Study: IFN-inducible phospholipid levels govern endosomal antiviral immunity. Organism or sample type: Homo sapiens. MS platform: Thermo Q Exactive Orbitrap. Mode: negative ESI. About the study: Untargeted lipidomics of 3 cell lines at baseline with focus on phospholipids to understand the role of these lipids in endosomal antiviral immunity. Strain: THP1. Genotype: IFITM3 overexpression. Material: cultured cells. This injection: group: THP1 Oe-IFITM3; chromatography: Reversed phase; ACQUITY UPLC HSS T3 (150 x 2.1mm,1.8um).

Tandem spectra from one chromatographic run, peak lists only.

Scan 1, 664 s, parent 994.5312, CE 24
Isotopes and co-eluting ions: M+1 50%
909.5461: I = 100
92.0766: I = 74
910.5494: I = 66
635.3513: I = 31
487.7477: I = 29
735.9003: I = 29
241.0125: I = 28
363.3780: I = 27
277.1163: I = 25
121.0848: I = 25

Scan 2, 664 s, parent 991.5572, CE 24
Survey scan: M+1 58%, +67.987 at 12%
909.5391: I = 100
910.5465: I = 70
92.0727: I = 57
859.5679: I = 29
371.3055: I = 28
493.2733: I = 28
92.0776: I = 27
398.3639: I = 26
143.0919: I = 25

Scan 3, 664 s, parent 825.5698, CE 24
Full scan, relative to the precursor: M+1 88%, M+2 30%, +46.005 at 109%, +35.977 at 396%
61.9871: I = 100
311.2974: I = 69
303.2334: I = 34
309.2808: I = 25
430.3319: I = 25
494.6679: I = 24
296.0886: I = 22
129.9297: I = 21
382.2987: I = 21
92.0762: I = 20

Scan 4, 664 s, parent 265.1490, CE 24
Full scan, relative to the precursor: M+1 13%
265.1489: I = 100
92.0729: I = 28
61.9870: I = 22
96.9587: I = 20
89.0131: I = 9
68.0529: I = 9

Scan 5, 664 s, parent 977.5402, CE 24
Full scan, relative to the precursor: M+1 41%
909.5492: I = 100
92.0736: I = 63
910.5522: I = 60
576.0120: I = 41
636.1610: I = 39

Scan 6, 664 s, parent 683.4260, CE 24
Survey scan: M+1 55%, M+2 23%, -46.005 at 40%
505.3229: I = 100
158.9750: I = 55
506.3243: I = 50
447.0296: I = 27
549.3458: I = 27
224.7782: I = 26
306.1022: I = 25
329.8746: I = 22
61.9124: I = 20

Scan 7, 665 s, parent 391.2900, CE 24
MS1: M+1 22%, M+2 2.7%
59.0125: I = 100
61.9869: I = 1
103.8828: I = 1
336.2624: I = 1
90.9773: I = 1
166.9239: I = 1
300.3695: I = 1
60.0158: I = 1
77.0498: I = 1
50.0398: I = 1

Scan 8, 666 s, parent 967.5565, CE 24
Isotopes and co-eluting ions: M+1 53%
885.5505: I = 100
886.5568: I = 61
241.0120: I = 40
92.0754: I = 28
303.2343: I = 21
883.5329: I = 21
581.3105: I = 20
152.9953: I = 13
223.0015: I = 12
283.2654: I = 12

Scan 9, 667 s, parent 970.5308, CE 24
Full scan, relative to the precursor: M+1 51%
885.5523: I = 100
886.5586: I = 63
241.0124: I = 34
92.0751: I = 30
303.2342: I = 22
283.2649: I = 15
305.2492: I = 13
887.5417: I = 12
575.7723: I = 10
152.9955: I = 9

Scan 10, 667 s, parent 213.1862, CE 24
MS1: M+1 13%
213.1860: I = 100
61.9869: I = 25
180.0332: I = 24
168.9891: I = 15
92.0772: I = 13
167.8724: I = 12
180.8582: I = 11
197.9910: I = 10
59.0124: I = 8
167.9291: I = 8

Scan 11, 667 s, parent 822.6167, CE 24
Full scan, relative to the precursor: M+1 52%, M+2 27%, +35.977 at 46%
61.9870: I = 100
277.2170: I = 11
241.0117: I = 9
92.0734: I = 8
301.0280: I = 8
258.2081: I = 7
127.0095: I = 7
203.7719: I = 7
90.0286: I = 6

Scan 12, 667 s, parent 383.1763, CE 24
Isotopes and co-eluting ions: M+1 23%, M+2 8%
59.0126: I = 100
323.1538: I = 35
297.1535: I = 31
92.0745: I = 29
61.9870: I = 18
325.1854: I = 18
355.2218: I = 12
182.1629: I = 11
125.9680: I = 10

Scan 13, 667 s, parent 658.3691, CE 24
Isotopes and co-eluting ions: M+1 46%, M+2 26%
61.9870: I = 100
92.0756: I = 20
114.3940: I = 7
100.4268: I = 6
57.4140: I = 6

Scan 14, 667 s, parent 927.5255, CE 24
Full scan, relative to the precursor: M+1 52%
859.5319: I = 100
241.0119: I = 45
309.0230: I = 33
210.0716: I = 30
83.1057: I = 30
111.0936: I = 28
75.9519: I = 25

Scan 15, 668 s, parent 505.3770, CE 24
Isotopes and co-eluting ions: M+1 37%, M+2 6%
59.0125: I = 100
459.3286: I = 34
460.3311: I = 14
445.3531: I = 7
446.3584: I = 4
61.9870: I = 2
339.7552: I = 2
51.0373: I = 2
60.0158: I = 2

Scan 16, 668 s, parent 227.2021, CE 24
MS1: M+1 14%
227.2019: I = 100
61.9870: I = 13
92.0736: I = 7
59.0127: I = 4
225.1857: I = 4
53.0239: I = 2

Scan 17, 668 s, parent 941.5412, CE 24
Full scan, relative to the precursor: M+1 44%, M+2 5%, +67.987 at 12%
859.5331: I = 100
860.5314: I = 41
241.0120: I = 28
886.2951: I = 28
92.0726: I = 21

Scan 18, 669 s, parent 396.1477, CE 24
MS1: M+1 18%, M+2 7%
311.1689: I = 100
61.9869: I = 38
83.0489: I = 28
312.1733: I = 20
339.2028: I = 16
396.1481: I = 16
210.1951: I = 9
110.0403: I = 8
66.9720: I = 8

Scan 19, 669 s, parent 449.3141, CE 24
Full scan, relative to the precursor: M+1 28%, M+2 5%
92.0766: I = 100
61.9870: I = 85
321.9669: I = 64
269.0334: I = 61
373.3215: I = 60
270.0399: I = 58
246.2895: I = 58
158.9706: I = 53
92.0719: I = 52
66.9757: I = 44

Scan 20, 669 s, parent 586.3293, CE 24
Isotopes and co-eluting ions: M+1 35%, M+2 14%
61.9870: I = 100
255.2331: I = 5
262.7216: I = 3
200.1438: I = 3
479.1728: I = 3
319.7056: I = 3
459.8030: I = 3
242.9974: I = 3
51.9606: I = 2

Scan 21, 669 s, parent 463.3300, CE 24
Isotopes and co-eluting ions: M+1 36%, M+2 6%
59.0125: I = 100
61.9870: I = 34
175.0766: I = 9
132.9254: I = 5
374.0267: I = 5
138.8921: I = 4
138.8442: I = 4

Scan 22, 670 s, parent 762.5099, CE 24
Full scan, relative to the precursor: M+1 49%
61.9869: I = 100
281.2495: I = 61
269.2491: I = 58
92.0736: I = 52
343.2300: I = 44
282.2543: I = 36
317.2137: I = 36
593.0723: I = 30
147.0220: I = 28
238.2224: I = 28

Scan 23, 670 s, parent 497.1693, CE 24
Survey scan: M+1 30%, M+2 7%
497.1674: I = 100
92.0766: I = 29
92.0715: I = 22
61.9869: I = 21
250.1486: I = 15
286.6915: I = 14
118.0607: I = 12

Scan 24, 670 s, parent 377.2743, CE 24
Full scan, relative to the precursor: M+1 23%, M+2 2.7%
92.0737: I = 100
253.0687: I = 30
69.4462: I = 29
124.3806: I = 29
178.3978: I = 27
134.4054: I = 26
52.2935: I = 25

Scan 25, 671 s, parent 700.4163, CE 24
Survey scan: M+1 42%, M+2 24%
61.9871: I = 100
255.2336: I = 8
320.3163: I = 7
144.9461: I = 6
137.1775: I = 5
77.0930: I = 5

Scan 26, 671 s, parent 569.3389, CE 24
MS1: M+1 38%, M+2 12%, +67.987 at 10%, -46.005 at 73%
391.2353: I = 100
92.0743: I = 26
523.3339: I = 25
392.2399: I = 24
61.9871: I = 20
508.2966: I = 16
164.0343: I = 14

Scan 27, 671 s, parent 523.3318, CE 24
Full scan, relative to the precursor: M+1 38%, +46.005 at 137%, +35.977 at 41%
61.9871: I = 100
391.2360: I = 56
392.2364: I = 21
92.0732: I = 19
310.0009: I = 10
393.7939: I = 10
236.1675: I = 10
343.0174: I = 9
245.7991: I = 9

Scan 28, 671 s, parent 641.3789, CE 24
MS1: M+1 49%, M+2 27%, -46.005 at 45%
505.3199: I = 100
463.2764: I = 97
61.9869: I = 80
445.3557: I = 41
158.0173: I = 37
415.9998: I = 36
316.1245: I = 35
189.9821: I = 34
82.0789: I = 28

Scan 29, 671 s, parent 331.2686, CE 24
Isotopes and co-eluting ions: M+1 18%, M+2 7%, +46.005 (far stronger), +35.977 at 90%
331.2688: I = 100
165.7341: I = 23
87.2758: I = 20
127.9847: I = 20
87.2702: I = 18
55.5617: I = 18
54.4328: I = 18
50.4389: I = 16
57.4318: I = 16

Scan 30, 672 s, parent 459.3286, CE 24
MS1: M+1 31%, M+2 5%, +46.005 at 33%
459.3281: I = 100
92.0745: I = 7
51.0374: I = 4
326.1050: I = 2
178.0254: I = 2
